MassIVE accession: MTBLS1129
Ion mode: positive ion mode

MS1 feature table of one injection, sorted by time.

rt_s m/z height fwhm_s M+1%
354 321.622 6.3e3 3 40
355 271.656 5.5e3 3 50
355 240.096 5.1e3 3 -
355 442.352 1.4e4 3 31
355 337.102 6.3e3 15 -
355 544.340 3.1e4 3 28
355 291.650 1.0e4 3 35
356 239.962 7.7e3 3 -
356 291.192 5.9e3 4 -
356 440.279 8.1e3 3 -
356 291.196 5.3e3 4 -
357 255.945 1.1e4 3 -
357 239.966 8.6e3 20 -
357 260.638 2.4e4 3 31
357 504.304 1.1e4 5 24
357 272.933 7.7e3 20 -
357 566.275 6.3e3 3 27
358 483.324 2.5e4 3 -
358 398.325 1.5e4 4 26
358 526.292 3.4e4 3 25
358 371.363 5.8e3 3 -
359 266.641 1.2e4 3 -
359 303.645 3.0e4 4 31
359 524.276 5.7e3 3 -
359 258.623 2.2e4 3 26
359 516.240 1.7e4 3 24
359 457.399 1.0e4 3 27
359 314.304 6.8e3 3 -
360 473.198 3.1e4 3 20
360 500.275 2.2e4 3 27
360 590.319 1.7e4 4 27
360 337.272 1.5e4 4 -
360 460.281 1.3e4 3 27
360 478.518 9.4e3 2 -
360 455.186 9.2e3 4 -
360 479.188 7.4e3 4 -
360 497.197 7.2e3 3 24
360 518.289 1.0e4 3 60
361 298.040 3.7e4 2 -
361 241.978 2.0e4 1 -
361 188.917 1.5e4 2 -
361 316.054 1.3e4 2 -
361 318.873 1.1e4 3 -
361 231.907 1.1e4 4 -
361 273.952 6.6e3 1 -
361 77.037 5.8e3 1 -
361 100.110 5.5e3 2 -
361 566.323 4.1e4 3 25
361 621.283 2.6e4 4 22
361 542.558 2.1e4 2 -
361 627.296 1.7e4 3 64
361 588.315 9.7e3 3 39
361 319.194 8.6e3 4 21
361 643.276 6.8e3 4 31
361 581.798 5.2e3 3 104
361 520.869 4.2e4 2 42
361 321.625 3.5e4 3 38
361 558.294 2.9e4 3 27
361 459.356 2.4e4 3 -
361 483.250 2.4e4 3 29
361 313.635 1.4e4 4 42
361 521.990 1.2e4 2 -
361 551.312 1.0e4 3 54
361 272.662 9.2e3 2 -
361 330.615 7.4e3 3 43
361 281.642 7.4e3 4 -
361 288.638 6.7e3 3 -
361 531.326 6.3e3 2 -
361 550.303 6.1e3 3 61
362 271.656 4.0e4 3 38
362 240.099 7.6e3 2 -
362 327.079 5.5e3 4 -
362 330.122 1.3e4 4 -
362 603.293 7.6e3 5 -
363 436.282 3.5e4 4 22
364 330.336 9.7e3 3 25
365 126.989 5.4e3 15 -
365 255.945 1.1e4 3 -
365 616.346 9.2e3 4 29
366 81.520 2.5e4 118 -
366 184.002 1.2e4 6 -
366 466.293 9.3e3 3 -
366 61.007 8.1e3 123 -
367 758.568 6.4e3 16 -
367 215.093 5.3e3 19 -
367 424.282 2.5e4 3 23
367 235.169 2.2e4 3 -
367 509.341 1.2e4 4 21
367 573.171 7.2e3 3 34
367 273.650 1.3e4 2 -
368 528.305 7.8e3 3 30
368 286.310 2.1e4 3 -
368 273.646 1.3e4 4 -
368 268.298 1.2e4 2 -
368 365.137 7.6e3 3 20
369 246.623 2.6e4 3 21
369 492.240 1.4e4 3 22
369 449.197 1.3e4 3 20
369 530.318 8.3e3 5 29
369 570.355 3.2e4 3 29
369 476.272 2.0e4 3 27
369 340.320 1.1e4 4 24
369 304.656 8.5e3 3 -
369 546.354 7.9e3 4 32
369 592.334 7.7e3 3 29
370 279.233 3.7e4 2 -
370 494.293 9.7e3 2 51
370 295.194 1.0e4 3 -
370 269.166 6.4e3 2 -
370 457.203 6.1e3 4 24
370 534.296 3.9e4 3 21
370 309.624 3.9e4 4 31
370 518.555 3.4e4 3 5
370 240.099 2.8e4 5 10
370 603.298 2.7e4 3 -
370 478.325 2.6e4 4 -
370 597.282 2.6e4 3 29
370 496.857 2.6e4 2 44
370 276.650 2.2e4 3 24
370 336.219 2.0e4 3 20
370 301.636 1.4e4 4 -
370 564.315 1.2e4 4 41
370 507.325 6.7e3 3 65
370 502.345 5.8e3 3 32
370 497.977 5.7e3 2 -
370 459.248 2.1e4 3 23
370 336.223 1.9e4 3 21
370 280.170 1.2e4 3 47
370 259.658 7.8e3 2 42
370 586.312 7.2e3 1 -
370 318.119 6.2e3 4 -
370 269.643 5.8e3 3 -
371 318.624 6.8e3 4 -
372 332.327 6.8e3 3 28
373 399.770 7.5e3 31 16
373 91.504 7.2e3 40 -
373 185.113 5.8e3 11 -
374 255.942 9.2e3 4 -
374 398.329 5.2e3 3 -
374 124.086 3.6e4 71 -
374 90.506 1.6e4 43 -
374 303.231 1.5e4 3 20
374 140.999 1.3e4 95 -
374 115.961 7.6e3 106 -
374 504.310 1.8e4 3 26
374 184.003 1.0e4 3 -
375 796.541 1.3e4 3 42
375 642.360 1.1e4 4 29
375 319.652 6.5e3 3 34
375 292.656 2.7e4 3 28
375 99.512 5.5e3 50 -
375 274.598 5.7e3 3 -
376 600.350 3.0e4 3 26
376 314.237 2.8e4 2 -
376 291.252 2.7e4 2 17
376 336.308 2.4e4 2 -
376 782.566 1.7e4 3 42
376 725.557 8.0e3 2 40
376 780.552 7.8e3 2 41
376 808.580 7.8e3 2 39
376 313.417 6.2e3 1 -
376 247.125 4.0e4 3 -
376 255.628 3.2e4 3 22
376 365.136 2.9e4 3 19
376 538.247 1.9e4 2 32
376 757.468 1.3e4 4 -
376 555.237 1.1e4 2 -
376 288.600 1.0e4 2 -
376 151.095 8.5e3 2 -
376 560.224 6.8e3 2 -
376 467.208 6.8e3 3 -
376 380.334 6.4e3 3 -
376 329.206 5.6e3 3 -
376 353.163 5.3e3 3 -
376 357.260 3.6e4 3 18
376 454.788 3.0e4 2 -
376 490.224 2.3e4 3 22
376 335.278 2.2e4 3 -
376 282.281 2.0e4 2 -
376 603.297 2.0e4 2 23
376 433.232 1.8e4 3 24
376 472.214 1.3e4 3 -
376 492.744 1.1e4 2 -
376 265.596 1.0e4 2 -
376 907.576 9.9e3 3 -
376 465.279 9.1e3 2 54
376 436.500 7.4e3 2 -
376 238.633 6.1e3 3 -
376 476.497 5.4e3 2 -
376 375.204 5.1e3 5 -
377 945.525 3.2e4 2 45
377 314.276 2.8e4 3 -
377 282.277 2.0e4 3 -
377 259.147 1.5e4 4 -
377 366.336 1.1e4 3 24
377 431.186 8.2e3 4 -
377 502.348 8.2e3 1 -
377 929.551 6.3e3 2 55
377 342.512 5.5e3 3 57
377 713.444 4.0e4 3 32
